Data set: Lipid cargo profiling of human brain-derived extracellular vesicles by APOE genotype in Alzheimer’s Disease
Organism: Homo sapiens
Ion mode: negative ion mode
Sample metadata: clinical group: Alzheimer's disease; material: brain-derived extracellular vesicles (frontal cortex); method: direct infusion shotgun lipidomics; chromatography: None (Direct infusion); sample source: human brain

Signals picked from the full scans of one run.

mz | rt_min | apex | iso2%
792.938 | 3.55 | 4.8e5 | -
892.931 | 3.55 | 3.7e5 | -
825.934 | 3.55 | 3.5e5 | -
875.931 | 3.55 | 3.4e5 | -
925.927 | 3.55 | 2.9e5 | -
858.929 | 3.55 | 2.7e5 | -
809.938 | 3.55 | 2.3e5 | -
975.924 | 3.55 | 2.3e5 | -
820.934 | 3.55 | 2.0e5 | -
863.659 | 3.61 | 3.3e5 | -
824.575 | 3.61 | 1.9e5 | -
835.534 | 3.64 | 1.7e6 | -
747.519 | 3.64 | 7.1e5 | -
816.577 | 3.64 | 5.5e5 | 9
814.562 | 3.64 | 4.9e5 | -
823.583 | 3.64 | 3.8e5 | -
857.520 | 3.64 | 3.7e5 | -
861.551 | 3.64 | 2.9e5 | -
812.546 | 3.64 | 2.8e5 | -
864.570 | 3.64 | 2.4e5 | -
958.923 | 3.64 | 2.4e5 | -
802.561 | 3.64 | 2.4e5 | -
942.928 | 3.64 | 2.2e5 | -
712.487 | 3.64 | 2.0e5 | -
802.524 | 3.64 | 1.8e5 | -
713.495 | 3.74 | 2.4e5 | -
625.945 | 3.74 | 2.2e5 | -
761.518 | 3.74 | 2.1e5 | -
724.990 | 3.74 | 2.1e5 | -
676.949 | 3.74 | 1.9e5 | -
726.947 | 3.74 | 1.8e5 | -
808.932 | 3.74 | 1.8e5 | -
836.540 | 3.76 | 9.7e5 | -
890.640 | 3.76 | 7.3e5 | -
726.546 | 3.76 | 4.4e5 | -
742.541 | 3.76 | 3.3e5 | -
716.525 | 3.76 | 2.3e5 | -
925.928 | 3.76 | 2.1e5 | -
975.924 | 3.76 | 1.9e5 | -
908.926 | 3.76 | 1.8e5 | -
760.514 | 3.77 | 3.6e5 | -
857.520 | 3.77 | 3.2e5 | 24
702.517 | 3.77 | 2.8e5 | -
812.546 | 3.77 | 2.7e5 | -
771.534 | 3.77 | 2.6e5 | -
700.530 | 3.77 | 2.2e5 | -
699.498 | 3.77 | 2.1e5 | -
740.502 | 3.77 | 1.9e5 | -
846.642 | 3.77 | 1.8e5 | -
712.990 | 3.77 | 1.8e5 | -
742.941 | 3.84 | 4.9e5 | -
792.938 | 3.84 | 3.8e5 | -
825.933 | 3.84 | 3.5e5 | -
892.932 | 3.84 | 3.4e5 | -
725.939 | 3.84 | 3.4e5 | -
842.935 | 3.84 | 3.3e5 | -
800.546 | 3.84 | 3.2e5 | -
759.941 | 3.84 | 3.1e5 | -
992.925 | 3.84 | 3.1e5 | -
875.930 | 3.84 | 2.9e5 | -
891.645 | 3.84 | 2.9e5 | -
725.997 | 3.84 | 2.7e5 | -
846.550 | 3.84 | 2.7e5 | -
626.952 | 3.84 | 2.7e5 | -
886.609 | 3.84 | 2.6e5 | -
817.581 | 3.84 | 2.5e5 | -
942.928 | 3.84 | 2.4e5 | -
811.533 | 3.84 | 2.2e5 | -
862.638 | 3.84 | 2.1e5 | -
802.525 | 3.84 | 1.9e5 | -
886.555 | 3.95 | 1.9e6 | -
906.636 | 3.95 | 1.9e6 | -
836.540 | 3.95 | 1.1e6 | -
890.639 | 3.95 | 8.6e5 | -
921.655 | 3.95 | 2.4e5 | -
714.502 | 3.95 | 2.1e5 | -
